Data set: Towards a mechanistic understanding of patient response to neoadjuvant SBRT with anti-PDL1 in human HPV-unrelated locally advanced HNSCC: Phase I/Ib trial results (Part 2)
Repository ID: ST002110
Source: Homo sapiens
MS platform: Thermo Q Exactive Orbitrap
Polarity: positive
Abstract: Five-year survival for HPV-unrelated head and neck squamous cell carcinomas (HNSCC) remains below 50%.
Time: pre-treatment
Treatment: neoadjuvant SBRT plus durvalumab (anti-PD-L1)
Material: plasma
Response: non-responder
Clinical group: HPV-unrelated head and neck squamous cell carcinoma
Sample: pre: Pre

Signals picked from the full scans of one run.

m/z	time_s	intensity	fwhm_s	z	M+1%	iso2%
130.086	42	8.1e6	2	1	6	-
229.154	42	7.8e6	1	1	9	-
150.058	42	4.4e6	1	1	8	-
152.071	42	4.3e6	1	1	7	-
215.016	42	4.2e6	1	1	6	-
144.982	42	3.7e6	1	-	-	-
218.139	42	3.6e6	1	1	11	-
136.076	42	3.2e6	2	1	8	-
345.129	42	3.1e6	1	1	14	-
165.055	42	2.7e6	1	1	10	9
350.084	42	2.4e6	1	1	11	-
102.128	42	2.0e6	2	-	-	-
158.118	42	1.7e6	2	-	-	-
133.032	42	1.5e6	1	-	-	-
366.058	42	1.3e6	1	-	-	-
232.154	42	1.3e6	1	-	-	-
137.046	42	1.3e6	1	-	-	-
148.097	42	1.3e6	2	-	-	-
328.102	42	1.2e6	1	-	-	-
119.016	42	1.1e6	1	-	-	-
186.112	42	1.1e6	2	-	-	-
241.154	42	1.0e6	1	-	-	-
142.086	42	9.4e5	1	-	-	-
236.998	42	9.1e5	2	-	-	-
163.054	42	8.4e5	2	-	-	-
123.044	42	8.1e5	2	-	-	-
193.097	42	8.0e5	1	-	-	-
459.197	42	7.7e5	1	-	-	-
828.090	42	7.7e5	1	-	-	-
505.089	42	7.0e5	1	-	-	-
172.133	42	6.8e5	1	-	-	-
263.123	42	6.7e5	1	-	-	-
85.028	42	6.5e5	2	-	-	-
710.078	42	6.5e5	1	-	-	-
192.069	42	6.4e5	1	-	-	-
445.181	42	6.3e5	1	-	-	-
192.159	42	6.2e5	1	-	-	-
388.135	42	6.1e5	1	-	-	-
270.958	42	6.1e5	2	-	-	-
153.066	42	6.0e5	1	-	-	-
248.149	42	5.8e5	1	-	-	-
621.319	42	5.7e5	1	-	-	-
307.112	42	5.5e5	1	-	-	-
236.096	42	5.4e5	2	-	-	-
147.044	42	5.4e5	1	-	-	-
148.043	42	5.0e5	2	-	-	-
194.117	42	4.9e5	1	1	19	-
271.075	42	4.9e5	1	-	-	-
210.061	42	4.8e5	2	-	-	-
217.104	42	4.7e5	2	-	-	-
123.055	42	4.7e5	2	-	-	-
435.038	42	4.7e5	5	-	-	-
191.017	42	4.5e5	2	-	-	-
96.044	42	4.5e5	2	-	-	-
457.020	42	4.2e5	5	-	-	-
188.071	42	3.2e6	3	1	14	-
205.097	42	2.5e6	2	1	16	-
231.084	42	1.0e6	2	-	-	-
232.027	42	5.3e5	2	-	-	-
367.991	43	1.2e6	7	-	-	-
142.948	43	1.2e6	5	-	-	-
170.096	43	1.0e6	72	-	-	-
258.110	43	8.0e5	3	1	8	-
275.109	43	6.5e5	3	-	-	-
389.973	43	6.2e5	4	-	-	-
247.144	43	4.8e5	4	-	-	-
289.089	43	4.4e5	3	-	-	-
403.967	43	4.3e5	5	-	-	-
98.984	44	3.0e6	6	-	-	-
84.081	44	1.7e7	9	1	5	-
140.011	44	6.0e5	4	-	-	-
83.060	44	1.9e7	7	1	5	-
177.102	45	8.9e5	2	1	11	-
381.986	45	2.1e6	6	1	13	30
328.160	45	4.0e5	3	-	-	-
146.027	45	1.2e6	4	1	6	-
212.143	46	5.9e5	72	-	-	-
295.102	46	5.9e6	8	1	10	-
331.045	46	6.4e5	8	1	15	-
74.060	47	6.3e6	8	-	-	-
160.060	47	5.3e6	9	1	6	-
235.092	47	4.6e6	14	-	-	-
247.092	47	1.5e6	9	1	13	-
585.188	47	1.4e6	6	1	25	6
607.170	47	1.2e6	5	1	22	5
317.056	47	1.0e6	9	-	-	-
342.015	47	4.6e5	18	-	-	-
189.087	47	3.8e6	14	1	7	-
187.071	48	6.7e5	15	-	-	-
143.081	48	4.4e5	13	1	10	-
349.017	48	1.5e6	17	-	-	-
88.076	48	1.1e6	6	1	5	-
642.106	48	5.8e5	8	1	46	-
76.076	48	5.8e5	6	-	-	-
930.190	48	5.3e5	6	1	33	-
641.108	48	4.0e5	7	-	-	-
638.099	50	1.0e6	10	1	29	9
351.012	50	4.4e5	15	-	-	-
204.123	51	2.4e6	2	1	8	-
131.081	51	4.5e5	15	1	8	-
169.036	52	1.2e6	2	-	-	-
150.058	52	6.0e5	2	-	-	-
210.061	52	4.2e5	6	-	-	-
123.055	52	4.0e5	3	-	-	-
136.076	53	5.6e5	8	1	10	-
182.081	53	1.3e6	3	1	9	-
177.102	53	4.2e5	2	1	12	-
346.009	56	6.1e6	29	1	10	-
350.015	56	2.2e6	21	-	-	-
132.102	58	9.0e6	11	1	6	-
86.096	58	2.9e6	12	1	5	-
80.049	62	3.3e6	24	-	-	-
79.042	63	4.2e5	23	-	-	-
82.065	67	1.2e6	24	-	-	-
371.020	67	1.5e6	35	-	-	-
85.076	67	5.3e5	47	-	-	-
102.091	67	1.8e6	23	1	5	-
99.512	71	1.3e6	55	-	-	-
100.510	71	5.7e5	53	-	-	-
140.986	71	1.5e6	27	-	-	-
337.014	71	5.0e5	46	-	-	-
152.071	78	1.1e6	16	-	-	-
345.129	78	7.9e5	15	1	15	-
373.160	78	7.8e5	13	1	17	-
158.003	83	4.7e5	46	-	-	-
162.967	83	4.3e5	44	-	-	-
139.982	87	9.5e5	21	-	-	-
98.512	87	8.5e5	39	-	-	-
175.955	87	6.8e5	50	-	-	-
143.040	87	6.7e5	43	-	-	-
141.959	87	4.7e5	36	-	-	-
113.964	87	9.1e5	39	1	3	-
126.972	87	4.4e5	50	-	-	-
166.086	91	3.1e6	14	1	9	-
120.081	91	1.6e6	13	-	-	-
102.091	92	1.5e6	14	-	-	-
144.957	94	5.8e5	52	-	-	-
100.076	94	4.0e5	24	-	-	-
163.133	97	1.1e6	61	-	-	-
279.159	97	6.5e5	65	-	-	-
149.023	97	7.2e5	66	-	-	-
102.128	101	1.6e6	3	1	5	-
194.117	101	7.6e5	2	-	-	-
158.961	102	6.2e5	35	-	-	-
116.962	102	7.9e5	50	-	-	-
231.084	103	4.4e5	2	-	-	-
128.951	103	4.1e5	20	-	-	-
100.011	103	2.5e6	52	-	-	-
115.964	103	7.0e5	51	-	-	-
828.424	103	5.5e5	1	-	-	-
710.221	103	5.2e5	1	-	-	-
827.922	103	5.0e5	1	3	144	-
621.444	103	4.5e5	1	-	-	-
199.988	103	4.4e5	30	-	-	-
144.982	103	5.0e7	2	1	4	45
232.027	103	2.4e6	2	1	8	4
103.955	103	2.1e6	2	-	-	-
121.966	103	1.8e6	1	-	-	-
232.154	103	1.5e6	2	1	11	-
105.954	103	8.3e5	2	-	-	-
123.964	103	8.1e5	1	-	-	-
189.980	103	6.0e5	1	-	-	-
153.139	103	5.9e5	2	-	-	-
185.128	104	3.7e6	1	1	9	-
239.148	104	1.3e6	2	-	-	-
174.957	104	5.6e5	52	-	-	-
338.086	104	4.0e5	2	1	15	-
188.070	104	4.1e7	1	1	11	-
205.097	104	3.2e7	1	1	12	-
253.128	104	2.3e6	1	1	11	-
146.060	104	1.8e6	2	-	-	-
180.065	104	1.6e6	2	-	-	-
270.154	104	1.6e6	1	-	-	-
159.092	104	1.1e6	1	-	-	-
373.124	104	9.0e5	2	-	-	-
275.110	104	8.7e5	1	-	-	-
144.081	104	8.6e5	2	-	-	-
298.186	104	6.6e5	1	-	-	-
132.081	104	6.4e5	1	-	-	-
227.079	104	6.0e5	1	-	-	-
261.144	104	5.3e5	2	-	-	-
118.065	104	5.2e5	2	-	-	-
300.201	104	2.1e6	1	-	-	-
283.175	104	1.3e6	1	-	-	-
289.089	104	1.2e6	1	-	-	-
181.072	104	1.1e6	2	1	7	-
284.134	104	8.2e5	1	-	-	-
195.113	104	4.2e5	2	-	-	-
152.071	105	1.9e7	1	1	8	-
344.228	105	8.2e6	1	1	16	-
139.988	105	4.4e6	5	1	4	36
314.180	105	4.1e6	1	1	12	-
185.983	105	3.3e6	45	1	5	-
246.170	105	2.6e6	1	-	-	-
140.986	105	2.6e6	7	-	-	-
333.115	105	2.1e6	1	-	-	-
154.990	105	2.0e6	29	1	3	-
184.985	105	1.9e6	51	-	-	-
300.159	105	1.5e6	1	-	-	-
182.985	105	1.3e6	33	-	-	-
327.201	105	1.2e6	1	-	-	-
297.154	105	1.1e6	1	1	12	-
186.981	105	7.1e5	53	-	-	-
167.998	105	6.7e5	15	-	-	-
356.191	105	5.5e5	1	-	-	-
195.993	105	5.2e5	49	-	-	-
162.055	105	4.2e5	1	-	-	-
171.149	105	4.2e5	66	1	10	-
247.144	105	1.3e7	1	1	14	-
388.253	105	9.4e6	1	1	16	-
358.207	105	6.2e6	1	1	16	-
372.186	105	5.6e6	1	1	14	-
80.049	105	5.2e6	9	1	5	-
328.160	105	4.2e6	1	1	12	-
402.233	105	3.8e6	1	1	18	-
157.988	105	2.9e6	13	-	-	-
432.280	105	2.7e6	1	1	20	-
227.175	105	1.4e6	1	1	14	-
377.141	105	1.3e6	1	-	-	-
313.085	105	1.0e6	1	-	-	-
135.102	105	8.8e5	2	-	-	-
371.227	105	6.4e5	1	-	-	-
79.042	105	5.6e5	9	-	-	-
341.180	105	5.5e5	1	-	-	-
400.217	105	4.3e5	1	-	-	-
416.212	105	1.4e6	2	1	17	-
476.306	105	1.0e6	1	-	-	-
446.259	105	9.1e5	2	-	-	-
160.133	106	1.9e6	1	-	-	-
490.285	106	5.3e5	2	-	-	-
520.332	106	5.0e5	1	-	-	-
460.238	106	4.3e5	2	-	-	-
84.081	106	5.0e7	6	1	6	-
82.065	106	2.3e6	7	-	-	-
340.259	106	6.1e5	2	-	-	-
265.118	106	3.7e6	2	1	15	-
304.211	106	5.9e5	1	-	-	-
260.185	106	5.6e5	2	-	-	-
114.091	106	4.2e5	26	-	-	-
453.343	107	5.1e5	1	-	-	-
180.065	107	1.1e6	2	-	-	-
218.211	108	1.1e6	2	-	-	-
156.102	108	7.8e5	2	-	-	-
286.201	108	1.1e6	2	1	17	-
135.084	108	9.6e5	4	-	-	-
211.144	109	1.4e6	2	-	-	-
310.201	109	1.2e6	2	1	17	-
332.243	109	6.5e5	2	-	-	-
84.057	109	4.6e5	4	-	-	-
288.216	109	4.2e6	1	1	14	-
156.991	109	2.9e6	12	-	-	-
216.981	109	7.4e5	7	-	-	-
240.180	109	4.3e5	2	-	-	-
134.060	109	4.0e5	2	-	-	-
118.086	110	1.4e6	6	-	-	-
226.012	110	4.4e5	7	-	-	-
91.006	110	5.2e5	14	-	-	-
111.521	110	7.4e5	11	-	-	-
84.057	110	5.7e5	1	-	-	-
296.125	111	2.1e6	1	1	17	-
213.196	111	1.4e6	2	1	14	-
246.242	111	1.3e6	2	1	16	-
112.021	111	5.9e5	13	-	-	-
134.096	111	4.9e5	1	1	14	-
310.141	111	1.3e7	2	1	18	1
314.232	111	3.5e6	2	1	16	-
358.258	111	5.5e5	2	1	22	-
137.132	111	4.2e5	2	1	12	-
111.020	112	9.9e6	11	-	-	-
111.519	112	7.6e6	13	1	4	-
112.018	112	3.9e6	11	-	-	-
84.057	112	7.2e5	2	1	6	-
215.983	112	6.3e5	7	-	-	-
223.988	112	6.1e5	15	-	-	-
109.522	112	5.9e5	7	-	-	-
113.017	112	5.3e5	11	-	-	-
101.071	112	4.8e5	10	-	-	-
110.020	112	2.7e6	8	-	-	-
131.533	112	2.3e6	7	-	-	-
199.015	112	1.9e6	10	-	-	-
181.014	112	1.6e6	7	1	6	38
158.986	112	1.1e6	12	1	4	-
132.531	112	8.9e5	7	-	-	-
328.248	112	6.7e5	2	-	-	-
90.507	112	5.9e5	12	-	-	-
198.017	112	5.0e5	7	-	-	-
316.248	113	8.3e6	2	1	18	2
114.073	113	7.0e5	7	-	-	-
524.370	114	1.2e6	6	-	-	-
297.645	114	8.4e5	3	2	37	-
84.057	114	8.1e5	2	-	-	-
297.146	114	7.1e5	3	-	-	-
317.659	114	4.7e5	3	2	38	-
330.263	114	4.0e5	2	-	-	-
496.339	114	4.5e7	3	1	26	4
518.321	114	1.3e6	3	1	26	-
274.273	114	5.2e6	2	1	17	-
241.227	114	1.9e6	2	1	15	-
342.263	114	1.8e6	2	1	21	-
643.379	114	7.1e5	2	1	33	11
626.353	114	6.9e5	2	1	43	9
302.214	115	5.5e5	1	-	-	-
363.216	115	4.1e5	2	1	22	-
183.078	115	4.2e5	2	-	-	-
368.279	115	8.2e5	2	1	20	-
344.279	116	1.2e6	2	1	22	-
230.247	116	1.0e6	2	1	14	-
171.149	116	4.2e5	2	1	9	-
144.982	117	2.3e8	6	1	4	45
83.060	117	1.1e8	11	1	5	-
103.955	117	8.5e6	6	1	1	43
522.354	117	7.2e6	3	1	28	-
758.568	117	4.4e6	3	1	49	26
786.600	117	1.5e6	3	1	44	12
703.574	117	1.5e6	3	1	49	13
145.979	117	1.4e6	6	-	-	-
784.584	117	1.0e6	4	1	47	-
97.076	117	1.0e6	8	-	-	-
84.057	117	7.5e5	5	-	-	-
147.977	117	6.7e5	4	1	7	-
810.599	117	5.4e5	5	1	53	-
512.334	117	5.3e5	2	1	24	-
782.568	117	4.7e5	3	1	51	-
158.998	117	4.4e5	6	-	-	-
239.117	117	6.1e5	2	1	19	-
370.295	117	2.4e6	2	1	21	-
269.258	117	5.2e5	2	1	19	-
372.310	119	4.4e5	1	1	18	-
398.326	120	5.0e5	1	1	29	-
424.341	121	4.8e5	2	1	29	-
400.341	123	4.1e5	2	1	26	-
426.357	123	7.1e5	2	1	27	-
101.071	184	5.4e5	59	1	4	-
105.042	223	9.0e5	8	1	4	-
144.982	224	7.8e6	4	1	4	45
94.045	228	2.4e6	3	-	-	-
89.507	228	8.4e6	1	-	-	-
122.547	228	1.1e6	4	-	-	-
81.520	228	6.5e5	3	-	-	-
217.007	228	5.8e5	4	-	-	-
115.516	228	4.5e5	3	-	-	-
102.034	228	6.5e6	4	-	-	-
111.521	228	4.7e6	4	-	-	-
115.015	228	4.0e6	3	-	-	-
102.509	228	3.2e6	4	-	-	-
496.339	228	2.8e6	3	1	23	5
213.011	228	1.7e6	4	1	7	53
520.339	228	1.4e6	3	1	24	-
167.013	228	1.2e6	5	-	-	-
104.507	228	1.1e6	4	-	-	-
108.023	228	1.1e6	8	-	-	-
173.982	228	9.8e5	4	1	13	73
703.574	228	9.5e5	4	1	43	11
522.355	228	8.6e5	3	1	26	-
123.040	228	7.6e5	5	-	-	-
524.370	228	6.6e5	4	1	35	-
203.021	228	4.1e5	4	-	-	-
111.020	229	7.5e7	14	-	-	-
139.988	229	3.0e7	10	-	-	-
112.018	229	3.0e7	14	-	-	-
131.533	229	2.1e7	6	-	-	-
141.983	229	1.1e7	10	-	-	-
114.017	229	8.4e6	4	-	-	-
132.531	229	7.6e6	6	-	-	-
184.985	229	7.1e6	14	-	-	-
205.017	229	6.7e6	4	1	6	101
109.522	229	5.6e6	17	-	-	-
90.507	229	5.1e6	2	-	-	-
223.988	229	4.9e6	6	1	3	4
113.017	229	4.3e6	12	-	-	-
190.979	229	3.3e6	13	1	6	57
116.015	229	3.0e6	4	-	-	-
130.522	229	2.9e6	4	-	-	-
163.990	229	2.8e6	4	1	4	-
186.981	229	2.6e6	14	1	4	14
209.013	229	2.5e6	6	-	-	-
195.993	229	2.2e6	20	-	-	-
93.504	229	2.2e6	3	-	-	-
132.035	229	1.9e6	6	-	-	-
171.985	229	1.8e6	4	-	-	-
758.569	229	1.7e6	4	1	52	-
103.507	229	1.6e6	4	-	-	-
139.018	229	1.4e6	4	-	-	-
116.524	229	1.3e6	3	-	-	-
149.988	229	1.3e6	4	-	-	-
194.975	229	1.3e6	12	-	-	-
94.502	229	1.2e6	3	-	-	-
182.947	229	1.1e6	6	-	-	-
162.984	229	1.1e6	6	-	-	-
136.062	229	1.1e6	4	-	-	-
178.991	229	1.0e6	21	-	-	-
124.956	229	1.0e6	4	-	-	-
133.530	229	9.6e5	4	-	-	-
760.584	229	9.3e5	4	1	43	-
786.600	229	9.0e5	4	1	46	19
296.146	229	8.5e5	3	2	25	-
108.067	229	8.2e5	6	-	-	-
95.502	229	7.7e5	3	-	-	-
112.518	229	7.6e5	14	-	-	-
99.014	229	6.9e5	2	-	-	-
